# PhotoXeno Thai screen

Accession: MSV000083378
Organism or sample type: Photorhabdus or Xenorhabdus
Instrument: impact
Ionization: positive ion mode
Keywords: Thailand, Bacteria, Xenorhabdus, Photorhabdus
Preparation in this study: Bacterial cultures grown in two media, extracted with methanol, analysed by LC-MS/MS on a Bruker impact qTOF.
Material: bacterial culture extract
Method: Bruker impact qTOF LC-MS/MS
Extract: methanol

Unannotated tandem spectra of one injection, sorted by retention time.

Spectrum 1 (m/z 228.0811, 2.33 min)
BEGIN PEAKS
- 108.0434 = 18
- 108.0795 = 7
- 110.0591 = 6
- 128.0699 = 11
- 136.0750 = 100
- 137.0788 = 8
- 138.0909 = 4
- 154.0856 = 84
- 155.0890 = 6
- 182.0812 = 65
- 183.0839 = 6
END PEAKS

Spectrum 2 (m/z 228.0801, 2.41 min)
BEGIN PEAKS
- 108.0434 = 18
- 108.0797 = 9
- 110.0593 = 5
- 128.0697 = 5
- 136.0750 = 100
- 137.0783 = 10
- 154.0856 = 84
- 155.0888 = 7
- 182.0811 = 70
- 183.0845 = 7
END PEAKS

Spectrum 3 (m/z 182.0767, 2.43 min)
BEGIN PEAKS
- 97.0742 = 9
- 97.9676 = 17
- 98.0695 = 15
- 101.0020 = 16
- 103.0533 = 38
- 106.0636 = 10
- 107.0585 = 7
- 108.0430 = 36
- 108.0799 = 14
- 109.0866 = 8
- 110.0588 = 27
- 110.0946 = 11
- 120.0793 = 9
- 131.0488 = 19
- 136.0746 = 100
- 137.0771 = 10
- 137.1065 = 28
- 138.0919 = 10
- 151.0856 = 13
- 153.1380 = 18
- 154.0864 = 40
- 179.1188 = 8
END PEAKS

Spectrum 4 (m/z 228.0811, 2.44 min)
BEGIN PEAKS
- 108.0434 = 18
- 108.0799 = 9
- 110.0589 = 6
- 136.0751 = 100
- 137.0782 = 10
- 138.0903 = 5
- 154.0857 = 83
- 155.0890 = 7
- 182.0811 = 67
- 183.0846 = 6
END PEAKS

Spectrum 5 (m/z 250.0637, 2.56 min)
BEGIN PEAKS
- 96.0815 = 12
- 103.0539 = 14
- 106.0649 = 13
- 109.0390 = 31
- 115.0524 = 17
- 120.0814 = 19
- 121.0830 = 17
- 124.0759 = 12
- 128.0695 = 86
- 130.0644 = 26
- 134.0933 = 16
- 135.0913 = 13
- 144.1013 = 63
- 147.0915 = 14
- 162.0919 = 13
- 164.1049 = 12
- 178.0831 = 21
- 192.1131 = 100
- 194.0473 = 13
- 202.0725 = 12
- 208.1109 = 23
- 220.1082 = 21
END PEAKS

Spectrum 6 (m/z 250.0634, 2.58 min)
BEGIN PEAKS
- 98.0702 = 8
- 105.0437 = 9
- 106.0638 = 12
- 109.0385 = 18
- 112.0738 = 9
- 116.0588 = 7
- 120.0799 = 25
- 128.0697 = 72
- 129.0709 = 15
- 130.0638 = 9
- 136.0746 = 10
- 144.0789 = 8
- 144.1008 = 40
- 145.1058 = 10
- 162.0911 = 10
- 163.0872 = 7
- 175.0350 = 7
- 178.0853 = 11
- 192.1126 = 100
- 193.1146 = 8
- 208.1119 = 10
- 220.1084 = 10
END PEAKS

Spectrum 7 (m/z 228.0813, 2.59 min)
BEGIN PEAKS
- 108.0433 = 17
- 108.0798 = 9
- 110.0591 = 5
- 136.0750 = 100
- 137.0784 = 9
- 138.0903 = 5
- 154.0857 = 84
- 155.0890 = 7
- 182.0811 = 65
- 183.0846 = 6
END PEAKS

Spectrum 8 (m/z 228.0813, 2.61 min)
BEGIN PEAKS
- 108.0434 = 16
- 108.0797 = 9
- 110.0592 = 5
- 136.0751 = 100
- 137.0782 = 9
- 154.0857 = 89
- 155.0888 = 8
- 182.0810 = 74
- 183.0844 = 7
END PEAKS

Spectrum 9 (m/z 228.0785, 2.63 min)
BEGIN PEAKS
- 108.0433 = 17
- 108.0798 = 9
- 110.0591 = 5
- 136.0750 = 100
- 137.0784 = 9
- 138.0907 = 4
- 154.0857 = 92
- 155.0890 = 7
- 182.0811 = 80
- 183.0842 = 8
END PEAKS

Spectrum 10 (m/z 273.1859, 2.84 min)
BEGIN PEAKS
- 95.0595 = 4
- 97.0750 = 5
- 98.0589 = 8
- 108.0543 = 4
- 112.0859 = 32
- 113.0593 = 7
- 115.0859 = 12
- 130.0857 = 47
- 155.0817 = 5
- 172.1080 = 100
- 173.1109 = 7
- 213.1608 = 4
- 214.1441 = 29
- 215.1470 = 5
- 256.1655 = 22
END PEAKS

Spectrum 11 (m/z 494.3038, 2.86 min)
BEGIN PEAKS
- 124.0856 = 4
- 128.1062 = 7
- 148.1110 = 9
- 156.1015 = 6
- 165.1382 = 24
- 166.1416 = 4
- 190.1342 = 28
- 207.1603 = 56
- 208.1627 = 9
- 224.1883 = 8
- 325.2231 = 5
- 367.2448 = 12
- 415.2818 = 4
- 433.2905 = 6
- 450.3185 = 100
- 451.3205 = 21
END PEAKS

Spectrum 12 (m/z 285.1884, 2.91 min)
BEGIN PEAKS
- 98.0700 = 94
- 99.0758 = 7
- 112.0847 = 8
- 114.0550 = 6
- 126.1019 = 78
- 164.1068 = 13
- 169.1068 = 6
- 182.1165 = 9
- 184.1073 = 20
- 186.0927 = 9
- 191.0862 = 10
- 192.0927 = 15
- 193.0973 = 6
- 201.1347 = 16
- 214.0863 = 11
- 220.0878 = 11
- 221.0897 = 9
- 226.0863 = 6
- 243.1127 = 16
- 253.1653 = 15
- 271.1078 = 12
- 285.1921 = 100
END PEAKS

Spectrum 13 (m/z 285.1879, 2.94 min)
BEGIN PEAKS
- 98.0701 = 84
- 99.0767 = 11
- 110.0700 = 6
- 112.0858 = 10
- 126.1019 = 100
- 127.1064 = 6
- 136.1115 = 6
- 164.1069 = 15
- 169.1079 = 6
- 182.1165 = 11
- 184.1078 = 31
- 191.0841 = 7
- 192.0933 = 17
- 193.0950 = 14
- 201.1346 = 26
- 214.0872 = 8
- 220.0877 = 16
- 221.0909 = 14
- 227.1179 = 8
- 241.1667 = 9
- 243.1146 = 10
- 253.1660 = 20
END PEAKS

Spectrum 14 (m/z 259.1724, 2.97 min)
BEGIN PEAKS
- 98.0601 = 13
- 103.0533 = 14
- 108.0541 = 16
- 111.0538 = 10
- 121.0104 = 19
- 128.0812 = 34
- 133.0098 = 90
- 134.0152 = 12
- 146.0917 = 27
- 154.1223 = 86
- 169.0784 = 12
- 170.0619 = 17
- 170.0957 = 12
- 173.0294 = 14
- 174.0382 = 15
- 200.1285 = 60
- 215.0852 = 10
- 216.0855 = 9
- 242.0634 = 100
- 243.0657 = 13
- 243.1114 = 24
- 257.1615 = 9
END PEAKS

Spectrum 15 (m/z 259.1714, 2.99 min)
BEGIN PEAKS
- 98.0594 = 12
- 103.0537 = 8
- 108.0546 = 11
- 112.0749 = 8
- 121.0097 = 12
- 121.0752 = 17
- 128.0812 = 27
- 133.0096 = 84
- 134.0135 = 7
- 138.0893 = 8
- 146.0921 = 29
- 154.0644 = 7
- 154.1225 = 88
- 155.1255 = 7
- 169.0789 = 10
- 170.0605 = 10
- 173.0293 = 9
- 174.0377 = 15
- 200.1284 = 68
- 242.0633 = 100
- 243.0638 = 11
- 243.1133 = 17
END PEAKS

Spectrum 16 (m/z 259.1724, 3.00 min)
BEGIN PEAKS
- 98.0584 = 9
- 108.0549 = 9
- 111.0563 = 6
- 121.0100 = 13
- 121.0745 = 15
- 128.0807 = 35
- 133.0098 = 45
- 134.0141 = 6
- 134.9557 = 9
- 138.0904 = 7
- 146.0917 = 15
- 154.1222 = 100
- 155.1250 = 9
- 173.0296 = 6
- 174.0365 = 12
- 200.1281 = 68
- 201.1316 = 9
- 215.0858 = 8
- 216.0836 = 10
- 242.0634 = 60
- 243.0652 = 14
- 243.1140 = 12
END PEAKS

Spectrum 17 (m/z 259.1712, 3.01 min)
BEGIN PEAKS
- 98.0593 = 12
- 112.0743 = 8
- 114.0544 = 7
- 121.0096 = 10
- 121.0749 = 7
- 128.0806 = 31
- 130.0646 = 7
- 133.0098 = 39
- 134.0580 = 6
- 134.9557 = 13
- 138.0905 = 6
- 146.0925 = 23
- 154.1220 = 100
- 155.1263 = 11
- 169.0801 = 6
- 170.0588 = 12
- 173.0298 = 7
- 200.1280 = 70
- 201.1322 = 7
- 242.0632 = 46
- 243.0658 = 11
- 243.1126 = 15
END PEAKS

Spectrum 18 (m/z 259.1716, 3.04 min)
BEGIN PEAKS
- 98.0589 = 17
- 103.0540 = 6
- 108.0559 = 6
- 111.0542 = 11
- 112.0753 = 6
- 121.0098 = 7
- 121.0762 = 7
- 128.0815 = 32
- 133.0097 = 22
- 144.0782 = 6
- 146.0915 = 24
- 154.0625 = 5
- 154.1217 = 100
- 155.1262 = 14
- 170.0599 = 6
- 171.0892 = 4
- 186.0795 = 5
- 200.1280 = 69
- 201.1319 = 7
- 242.0635 = 28
- 243.1129 = 11
- 257.1608 = 8
END PEAKS

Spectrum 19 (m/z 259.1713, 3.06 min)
BEGIN PEAKS
- 98.0593 = 14
- 108.0544 = 6
- 111.0536 = 6
- 112.0745 = 9
- 121.0758 = 5
- 128.0815 = 32
- 133.0102 = 14
- 134.9560 = 5
- 146.0920 = 24
- 154.1221 = 100
- 155.1252 = 8
- 170.0599 = 6
- 200.1279 = 67
- 201.1309 = 7
- 242.0630 = 11
- 243.1144 = 6
END PEAKS

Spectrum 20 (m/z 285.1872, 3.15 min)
BEGIN PEAKS
- 98.0703 = 100
- 99.0772 = 9
- 112.0862 = 8
- 126.1018 = 92
- 169.1085 = 6
- 184.1080 = 25
- 191.0859 = 6
- 192.0920 = 8
- 201.1351 = 25
- 220.0882 = 8
- 253.1661 = 21
END PEAKS

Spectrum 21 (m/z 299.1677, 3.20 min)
BEGIN PEAKS
- 95.0577 = 16
- 96.0421 = 19
- 98.0696 = 100
- 105.0323 = 18
- 110.0583 = 16
- 110.0956 = 20
- 112.0854 = 19
- 113.0703 = 15
- 114.0543 = 41
- 120.0800 = 28
- 126.1024 = 15
- 128.0706 = 27
- 130.0842 = 22
- 131.0511 = 18
- 134.0956 = 15
- 174.0873 = 16
- 174.9931 = 21
- 198.0597 = 38
- 198.1124 = 21
- 214.1675 = 18
- 224.0466 = 25
- 242.0456 = 26
END PEAKS

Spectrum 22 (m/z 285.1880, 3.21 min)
BEGIN PEAKS
- 98.0703 = 85
- 99.0763 = 9
- 112.0854 = 6
- 124.0866 = 5
- 126.1020 = 100
- 127.1054 = 5
- 169.1080 = 7
- 184.1084 = 28
- 192.0919 = 4
- 201.1343 = 21
- 253.1660 = 15
END PEAKS

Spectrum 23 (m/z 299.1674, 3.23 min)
BEGIN PEAKS
- 98.0695 = 100
- 99.0728 = 38
- 112.0755 = 59
- 114.0541 = 62
- 116.0693 = 36
- 126.1025 = 37
- 128.0711 = 31
- 130.0875 = 32
- 138.0649 = 42
- 140.0808 = 34
- 165.0007 = 34
- 172.1084 = 48
- 174.9948 = 50
- 190.1453 = 37
- 198.0579 = 45
- 208.1463 = 33
- 211.1237 = 34
- 214.1433 = 33
- 214.1649 = 36
- 224.0478 = 42
- 242.0463 = 45
- 249.1240 = 34
END PEAKS

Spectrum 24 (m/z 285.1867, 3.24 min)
BEGIN PEAKS
- 98.0702 = 100
- 99.0773 = 10
- 112.0856 = 6
- 124.0864 = 4
- 126.1019 = 90
- 127.1050 = 5
- 142.0950 = 5
- 169.1079 = 6
- 182.1183 = 5
- 184.1081 = 30
- 185.1102 = 5
- 192.0904 = 4
- 201.1346 = 17
- 253.1660 = 15
END PEAKS

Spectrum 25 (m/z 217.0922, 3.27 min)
BEGIN PEAKS
- 96.0792 = 7
- 103.0533 = 26
- 117.0559 = 5
- 118.0639 = 7
- 124.0750 = 9
- 130.0640 = 8
- 157.0757 = 100
- 158.0795 = 13
- 171.0910 = 4
- 199.0862 = 17
- 215.1179 = 4
END PEAKS

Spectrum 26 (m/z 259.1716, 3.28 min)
BEGIN PEAKS
- 98.0592 = 16
- 108.0544 = 4
- 111.0542 = 7
- 112.0749 = 5
- 115.0749 = 6
- 128.0808 = 48
- 140.1065 = 72
- 141.1091 = 8
- 146.0922 = 25
- 154.1222 = 100
- 155.1243 = 7
- 170.0603 = 8
- 170.0955 = 5
- 200.1277 = 94
- 201.1312 = 7
- 243.1127 = 7
END PEAKS

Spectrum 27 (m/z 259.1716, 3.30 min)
BEGIN PEAKS
- 98.0587 = 18
- 111.0546 = 7
- 115.0738 = 5
- 128.0811 = 49
- 140.1062 = 80
- 141.1098 = 8
- 146.0914 = 23
- 154.1223 = 83
- 155.1253 = 7
- 170.0609 = 4
- 200.1281 = 100
- 201.1320 = 9
- 243.1115 = 6
END PEAKS

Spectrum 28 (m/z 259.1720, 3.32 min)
BEGIN PEAKS
- 98.0589 = 18
- 111.0539 = 10
- 112.0743 = 4
- 115.0743 = 5
- 128.0813 = 49
- 140.1063 = 100
- 141.1100 = 8
- 146.0918 = 14
- 154.1221 = 56
- 155.1253 = 6
- 200.1281 = 83
- 201.1312 = 9
- 243.1133 = 5
END PEAKS

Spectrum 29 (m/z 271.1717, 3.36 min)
BEGIN PEAKS
- 98.0701 = 100
- 99.0729 = 5
- 108.0549 = 14
- 111.0550 = 4
- 128.0813 = 5
- 134.0957 = 4
- 140.0811 = 16
- 152.1061 = 26
- 157.0005 = 6
- 158.0921 = 14
- 172.1079 = 5
- 174.0860 = 4
- 216.0150 = 10
- 240.0288 = 5
- 253.0972 = 9
END PEAKS

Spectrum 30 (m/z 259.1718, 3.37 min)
BEGIN PEAKS
- 98.0589 = 23
- 111.0539 = 7
- 115.0747 = 4
- 125.0956 = 5
- 128.0811 = 44
- 140.1064 = 100
- 141.1098 = 9
- 146.0919 = 14
- 154.1220 = 54
- 200.1280 = 85
- 201.1315 = 8
- 243.1128 = 5
END PEAKS

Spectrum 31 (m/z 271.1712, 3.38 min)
BEGIN PEAKS
- 98.0701 = 100
- 108.0547 = 15
- 128.0807 = 7
- 140.0815 = 11
- 152.1060 = 22
- 158.0921 = 5
- 216.0156 = 5
- 253.0972 = 5
END PEAKS

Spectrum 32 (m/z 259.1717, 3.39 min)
BEGIN PEAKS
- 98.0591 = 21
- 111.0544 = 9
- 112.0747 = 5
- 115.0743 = 4
- 128.0812 = 42
- 140.1063 = 100
- 141.1095 = 9
- 146.0916 = 14
- 154.1221 = 45
- 155.1252 = 4
- 200.1281 = 75
- 201.1316 = 9
- 243.1122 = 5
- 259.1756 = 8
END PEAKS

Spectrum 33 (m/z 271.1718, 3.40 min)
BEGIN PEAKS
- 98.0702 = 100
- 108.0543 = 13
- 124.0749 = 7
- 128.0810 = 11
- 134.0967 = 4
- 140.0815 = 13
- 152.1067 = 33
- 157.0017 = 4
- 172.1084 = 4
- 174.0868 = 12
- 216.0153 = 9
- 253.0969 = 6
END PEAKS

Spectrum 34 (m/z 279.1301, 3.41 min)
BEGIN PEAKS
- 98.0696 = 8
- 128.0696 = 13
- 130.0488 = 5
- 136.0754 = 15
- 138.0541 = 6
- 147.0910 = 100
- 148.0938 = 8
- 162.0914 = 5
- 191.0855 = 14
- 192.0937 = 23
- 202.0777 = 6
- 203.0843 = 5
- 204.0917 = 4
- 205.1013 = 5
- 220.0878 = 26
- 221.0912 = 4
- 233.1293 = 5
- 279.1339 = 49
END PEAKS

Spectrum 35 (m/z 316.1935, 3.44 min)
BEGIN PEAKS
- 98.0705 = 8
- 112.0858 = 17
- 113.0585 = 5
- 114.0537 = 5
- 128.0799 = 12
- 130.0858 = 53
- 138.0658 = 33
- 140.0811 = 6
- 172.1081 = 66
- 173.0928 = 4
- 173.1110 = 5
- 198.0875 = 14
- 214.1436 = 40
- 215.1142 = 17
- 215.1478 = 6
- 256.1660 = 15
- 267.1460 = 6
- 271.0899 = 5
- 282.1434 = 5
- 299.1716 = 100
- 300.1749 = 14
END PEAKS

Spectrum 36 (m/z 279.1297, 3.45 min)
BEGIN PEAKS
- 128.0694 = 7
- 136.0750 = 4
- 147.0914 = 100
- 148.0947 = 10
- 191.0857 = 9
- 192.0937 = 11
- 202.0769 = 4
- 220.0887 = 12
END PEAKS

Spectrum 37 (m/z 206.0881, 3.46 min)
BEGIN PEAKS
- 95.0226 = 6
- 98.0690 = 4
- 104.0471 = 5
- 108.0548 = 100
- 109.0602 = 6
- 117.0558 = 4
- 118.0396 = 8
- 118.0640 = 13
- 120.0548 = 9
- 125.0272 = 5
- 133.0762 = 8
- 135.0923 = 4
- 136.0495 = 4
- 147.0792 = 5
- 160.0394 = 6
- 162.0998 = 7
- 185.1069 = 13
END PEAKS

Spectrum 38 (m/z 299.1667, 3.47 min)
BEGIN PEAKS
- 98.0698 = 100
- 98.0941 = 9
- 105.0416 = 7
- 110.0712 = 7
- 114.0539 = 8
- 120.0790 = 9
- 128.1062 = 6
- 130.0857 = 13
- 140.0804 = 11
- 144.0441 = 6
- 148.0730 = 6
- 172.1071 = 12
- 179.1178 = 8
- 192.0968 = 6
- 195.0921 = 16
- 196.1126 = 22
- 208.1445 = 6
- 214.1445 = 7
- 221.1233 = 9
- 224.0486 = 7
- 240.1014 = 10
- 280.1048 = 6
END PEAKS

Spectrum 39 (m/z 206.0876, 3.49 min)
BEGIN PEAKS
- 95.0218 = 8
- 98.0677 = 8
- 104.0481 = 17
- 106.0648 = 12
- 108.0546 = 100
- 114.0906 = 6
- 118.0388 = 14
- 118.0637 = 6
- 120.0540 = 10
- 120.0810 = 5
- 131.0485 = 5
- 133.0752 = 10
- 134.0858 = 5
- 135.0901 = 6
- 136.0192 = 5
- 138.0568 = 6
- 147.0773 = 8
- 148.0762 = 10
- 160.0387 = 6
- 162.1112 = 5
- 185.1062 = 16
- 186.1102 = 9
END PEAKS

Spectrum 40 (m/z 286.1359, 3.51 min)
BEGIN PEAKS
- 98.0701 = 100
- 99.0766 = 10
- 108.0537 = 4
- 109.0754 = 4
- 112.0854 = 7
- 126.1017 = 79
- 127.1053 = 7
- 136.1111 = 7
- 142.0896 = 4
- 144.1017 = 8
- 153.0775 = 4
- 169.1079 = 5
- 177.1017 = 6
- 182.1174 = 35
- 184.1080 = 27
- 186.1232 = 10
- 201.1342 = 32
- 253.1656 = 16
- 270.1801 = 5
END PEAKS

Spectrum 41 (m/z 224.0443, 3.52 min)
BEGIN PEAKS
- 98.0697 = 9
- 105.0434 = 19
- 106.0525 = 7
- 106.0638 = 9
- 107.0489 = 9
- 108.0542 = 48
- 108.0798 = 10
- 110.0594 = 10
- 120.0563 = 7
- 120.0805 = 11
- 121.0739 = 14
- 132.0542 = 17
- 133.0627 = 56
- 134.0942 = 9
- 136.0748 = 100
- 151.1223 = 10
- 154.0857 = 62
- 177.0539 = 12
- 177.1265 = 7
- 178.0444 = 11
- 182.0816 = 54
- 208.0784 = 12
END PEAKS

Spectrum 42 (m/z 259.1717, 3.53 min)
BEGIN PEAKS
- 98.0591 = 36
- 111.0547 = 7
- 112.0750 = 5
- 125.0961 = 8
- 128.0813 = 34
- 140.1066 = 100
- 141.1092 = 9
- 146.0923 = 7
- 154.1221 = 28
- 200.1282 = 66
- 201.1323 = 5
END PEAKS

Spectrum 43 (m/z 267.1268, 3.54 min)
BEGIN PEAKS
- 98.0702 = 100
- 108.0544 = 4
- 140.0815 = 12
- 152.1065 = 5
- 253.0967 = 5
END PEAKS

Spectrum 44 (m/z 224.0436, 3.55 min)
BEGIN PEAKS
- 98.0699 = 5
- 103.0508 = 5
- 105.0440 = 17
- 106.0505 = 14
- 107.0473 = 12
- 107.0596 = 5
- 108.0547 = 56
- 108.0797 = 12
- 120.0785 = 5
- 121.0641 = 5
- 122.0449 = 5
- 132.0551 = 18
- 133.0629 = 75
- 134.0654 = 9
- 136.0752 = 100
- 151.1223 = 5
- 154.0859 = 60
- 177.0534 = 17
- 178.0435 = 19
- 182.0816 = 39
- 191.0871 = 7
- 208.0791 = 7
END PEAKS

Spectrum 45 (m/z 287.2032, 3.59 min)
BEGIN PEAKS
- 97.0744 = 6
- 98.0702 = 97
- 99.0774 = 10
- 102.0902 = 8
- 109.0752 = 11
- 112.0761 = 8
- 112.0834 = 7
- 114.0539 = 7
- 126.1021 = 100
- 127.1051 = 7
- 129.1022 = 8
- 144.1014 = 21
- 169.1001 = 8
- 182.1176 = 31
- 184.1081 = 30
- 186.1239 = 31
- 201.1347 = 23
- 210.1609 = 6
- 253.1655 = 18
- 270.1815 = 8
- 285.1926 = 97
- 287.2070 = 36
END PEAKS

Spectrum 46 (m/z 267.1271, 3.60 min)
BEGIN PEAKS
- 98.0703 = 100
- 106.0645 = 8
- 107.0477 = 13
- 108.0553 = 19
- 110.0592 = 13
- 111.0552 = 5
- 120.0798 = 7
- 124.0756 = 13
- 128.0796 = 16
- 129.0694 = 5
- 134.0952 = 9
- 140.0811 = 10
- 145.0639 = 6
- 148.0743 = 5
- 149.1062 = 9
- 152.1065 = 53
- 154.0600 = 6
- 169.0745 = 6
- 170.0953 = 10
- 196.0939 = 7
- 222.0328 = 5
- 253.0979 = 29
END PEAKS

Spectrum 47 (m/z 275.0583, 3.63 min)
BEGIN PEAKS
- 98.0699 = 35
- 100.0749 = 47
- 101.0587 = 18
- 106.0641 = 16
- 108.0548 = 45
- 124.0755 = 23
- 128.0807 = 22
- 134.0961 = 12
- 152.1066 = 39
- 157.0009 = 53
- 160.1081 = 26
- 168.1384 = 28
- 170.0966 = 19
- 172.0250 = 28
- 174.0872 = 12
- 198.0036 = 12
- 198.0909 = 16
- 214.1434 = 45
- 216.0149 = 100
- 240.0257 = 35
- 253.0968 = 31
- 271.1748 = 17
END PEAKS

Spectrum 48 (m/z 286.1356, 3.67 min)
BEGIN PEAKS
- 95.0471 = 8
- 98.0702 = 100
- 102.0904 = 8
- 109.0749 = 10
- 112.0761 = 9
- 112.0854 = 11
- 114.0543 = 18
- 126.1021 = 61
- 127.1047 = 8
- 130.0845 = 7
- 139.0613 = 8
- 140.0705 = 18
- 144.1018 = 22
- 154.1226 = 8
- 177.1026 = 16
- 182.1174 = 52
- 183.1197 = 7
- 184.1077 = 25
- 186.1239 = 27
- 201.1349 = 19
- 253.1653 = 10
- 270.1800 = 7
END PEAKS

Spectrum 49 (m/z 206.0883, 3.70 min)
BEGIN PEAKS
- 95.0238 = 15
- 95.0484 = 15
- 96.0804 = 15
- 98.0681 = 16
- 103.0530 = 54
- 104.0488 = 16
- 108.0546 = 100
- 109.0577 = 16
- 116.0494 = 16
- 120.0553 = 17
- 130.0642 = 31
- 131.0482 = 52
- 132.0798 = 22
- 133.0759 = 17
- 135.0910 = 22
- 136.0398 = 24
- 150.0925 = 17
- 159.0438 = 47
- 162.0224 = 21
- 163.0858 = 20
- 164.0137 = 20
- 181.0427 = 30
END PEAKS

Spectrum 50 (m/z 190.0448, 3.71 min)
BEGIN PEAKS
- 98.0696 = 13
- 105.0687 = 5
- 106.0654 = 8
- 107.0472 = 5
- 115.0538 = 6
- 116.0489 = 73
- 117.0539 = 7
- 118.0644 = 13
- 123.0902 = 6
- 124.0740 = 7
- 129.0699 = 5
- 130.0625 = 6
- 135.0914 = 6
- 144.0442 = 100
- 145.0475 = 13
- 146.0607 = 7
- 146.0812 = 6
- 150.0917 = 6
- 163.0871 = 12
- 164.1070 = 18
- 172.0382 = 5
- 176.1085 = 6
END PEAKS

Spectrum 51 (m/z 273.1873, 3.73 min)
BEGIN PEAKS
- 98.0699 = 100
- 99.0732 = 8
- 100.0749 = 74
- 108.0548 = 27
- 111.0546 = 9
- 124.0751 = 18
- 128.0806 = 27
- 132.1014 = 14
- 140.0815 = 10
- 149.1068 = 12
- 152.1063 = 77
- 153.1090 = 13
- 154.1223 = 44
- 158.0918 = 22
- 160.1079 = 28
- 163.0872 = 10
- 168.1378 = 30
- 213.1590 = 13
- 214.1438 = 80
- 215.1471 = 10
- 243.1599 = 10
- 271.1767 = 21
END PEAKS

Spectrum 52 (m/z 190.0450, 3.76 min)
BEGIN PEAKS
- 97.9671 = 5
- 98.0699 = 8
- 103.0535 = 5
- 104.0485 = 5
- 106.0636 = 5
- 107.0487 = 7
- 116.0489 = 67
- 117.0555 = 11
- 118.0647 = 4
- 120.0810 = 5
- 130.0645 = 6
- 136.1103 = 4
- 144.0442 = 100
- 144.0803 = 6
- 145.0478 = 11
- 146.0612 = 7
- 147.0939 = 5
- 161.1075 = 6
- 163.0861 = 5
- 164.1081 = 13
- 172.0375 = 5
- 172.1132 = 4
END PEAKS

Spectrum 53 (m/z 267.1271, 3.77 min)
BEGIN PEAKS
- 98.0702 = 100
- 107.0482 = 6
- 108.0539 = 6
- 120.0798 = 4
- 140.0817 = 11
- 149.1064 = 7
- 152.1066 = 12
- 158.0930 = 6
- 163.0862 = 5
- 196.0937 = 7
END PEAKS

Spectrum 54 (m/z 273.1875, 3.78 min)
BEGIN PEAKS
- 98.0701 = 100
- 99.0727 = 7
- 100.0748 = 25
- 101.0584 = 4
- 108.0545 = 10
- 112.0759 = 4
- 132.1011 = 6
- 140.0818 = 14
- 152.1070 = 6
- 153.1387 = 6
- 154.1224 = 19
- 158.0929 = 4
- 160.1086 = 18
- 168.1378 = 16
- 213.1589 = 7
- 214.1437 = 44
- 215.1468 = 4
- 271.1750 = 19
- 273.1901 = 9
END PEAKS

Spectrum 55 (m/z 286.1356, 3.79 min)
BEGIN PEAKS
- 95.0480 = 7
- 97.0740 = 6
- 98.0696 = 19
- 109.0745 = 8
- 109.1006 = 7
- 112.0752 = 11
- 114.0539 = 7
- 122.0597 = 8
- 123.0434 = 10
- 126.1017 = 12
- 127.0380 = 6
- 136.1112 = 6
- 139.0618 = 12
- 140.0704 = 30
- 141.0543 = 12
- 144.1009 = 22
- 164.1070 = 7
- 169.0971 = 6
- 182.1174 = 100
- 183.1007 = 7
- 183.1198 = 8
- 186.1232 = 28
END PEAKS

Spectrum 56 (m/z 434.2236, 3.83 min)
BEGIN PEAKS
- 98.0706 = 6
- 100.0738 = 9
- 102.0528 = 4
- 110.0590 = 18
- 111.0429 = 21
- 112.0856 = 5
- 128.0699 = 92
- 129.0733 = 4
- 146.0804 = 37
- 170.0815 = 100
- 171.0838 = 6
- 188.0921 = 50
- 189.0922 = 4
- 247.1436 = 29
END PEAKS

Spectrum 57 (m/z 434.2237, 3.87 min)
BEGIN PEAKS
- 100.0744 = 11
- 110.0591 = 16
- 111.0432 = 15
- 128.0699 = 91
- 129.0733 = 6
- 146.0807 = 28
- 170.0813 = 100
- 171.0839 = 9
- 188.0920 = 51
- 189.0956 = 4
- 247.1442 = 26
END PEAKS

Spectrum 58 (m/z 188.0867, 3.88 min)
BEGIN PEAKS
- 98.0697 = 51
- 100.0747 = 56
- 103.0539 = 18
- 104.0490 = 20
- 106.0635 = 25
- 108.0550 = 21
- 110.0585 = 31
- 115.0529 = 20
- 116.0490 = 40
- 118.0644 = 21
- 120.0804 = 28
- 121.0744 = 37
- 122.0827 = 17
- 128.0482 = 33
- 128.0701 = 46
- 130.0638 = 31
- 135.0913 = 35
- 144.0446 = 100
- 163.0854 = 46
- 163.1239 = 19
- 164.1082 = 34
- 165.1417 = 27
END PEAKS

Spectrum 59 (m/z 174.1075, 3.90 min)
BEGIN PEAKS
- 96.0433 = 22
- 98.0953 = 35
- 100.0754 = 15
- 103.0547 = 17
- 104.0481 = 23
- 105.0427 = 21
- 108.0805 = 34
- 110.0595 = 18
- 114.0529 = 51
- 115.0540 = 18
- 117.0668 = 23
- 118.0627 = 20
- 126.0313 = 12
- 127.0536 = 13
- 128.0609 = 37
- 128.1078 = 47
- 129.0662 = 13
- 130.0651 = 100
- 131.0684 = 14
- 132.0454 = 29
- 132.1008 = 52
- 133.0534 = 12
END PEAKS

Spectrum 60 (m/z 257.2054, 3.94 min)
BEGIN PEAKS
- 95.0225 = 9
- 103.0535 = 11
- 104.0487 = 11
- 108.0552 = 23
- 109.0753 = 8
- 112.0859 = 13
- 114.0907 = 100
- 115.0868 = 9
- 126.1020 = 16
- 129.0704 = 13
- 130.0642 = 59
- 131.0676 = 9
- 132.0441 = 45
- 134.9555 = 8
- 142.0844 = 16
- 144.0440 = 9
- 157.0753 = 11
- 158.0603 = 34
- 175.0866 = 15
- 181.0770 = 12
- 188.1514 = 8
- 200.1076 = 11
END PEAKS

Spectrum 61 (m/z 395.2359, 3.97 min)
BEGIN PEAKS
- 110.0959 = 6
- 126.1021 = 4
- 128.0704 = 4
- 140.1064 = 5
- 146.0598 = 8
- 158.0602 = 6
- 179.1541 = 28
- 180.1571 = 7
- 223.1441 = 51
- 224.1471 = 22
- 262.1285 = 4
- 286.2067 = 26
- 286.7065 = 7
- 347.2455 = 4
- 364.2400 = 5
- 364.7430 = 5
- 386.2344 = 13
- 386.7350 = 7
- 391.2333 = 12
- 392.1557 = 4
- 392.2361 = 5
- 395.2406 = 100
END PEAKS

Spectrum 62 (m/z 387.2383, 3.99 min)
BEGIN PEAKS
- 110.0950 = 10
- 140.1068 = 10
- 175.0861 = 5
- 179.1543 = 52
- 180.1568 = 4
- 221.0909 = 6
- 223.1440 = 100
- 224.1467 = 8
- 244.1167 = 4
- 262.1279 = 11
- 279.1993 = 4
- 286.2051 = 11
- 286.7081 = 5
- 347.2432 = 10
- 387.2426 = 47
END PEAKS

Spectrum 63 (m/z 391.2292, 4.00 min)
BEGIN PEAKS
- 98.0703 = 8
- 108.0797 = 17
- 110.0953 = 49
- 112.0862 = 8
- 112.1110 = 15
- 130.0852 = 6
- 136.0752 = 5
- 140.1064 = 22
- 146.0592 = 7
- 152.0698 = 8
- 158.0596 = 5
- 175.0860 = 5
- 179.1541 = 83
- 180.1573 = 9
- 216.1230 = 9
- 223.1440 = 100
- 224.1460 = 13
- 225.1586 = 10
- 244.1173 = 5
- 262.1279 = 6
- 286.2060 = 16
- 387.7436 = 5
END PEAKS
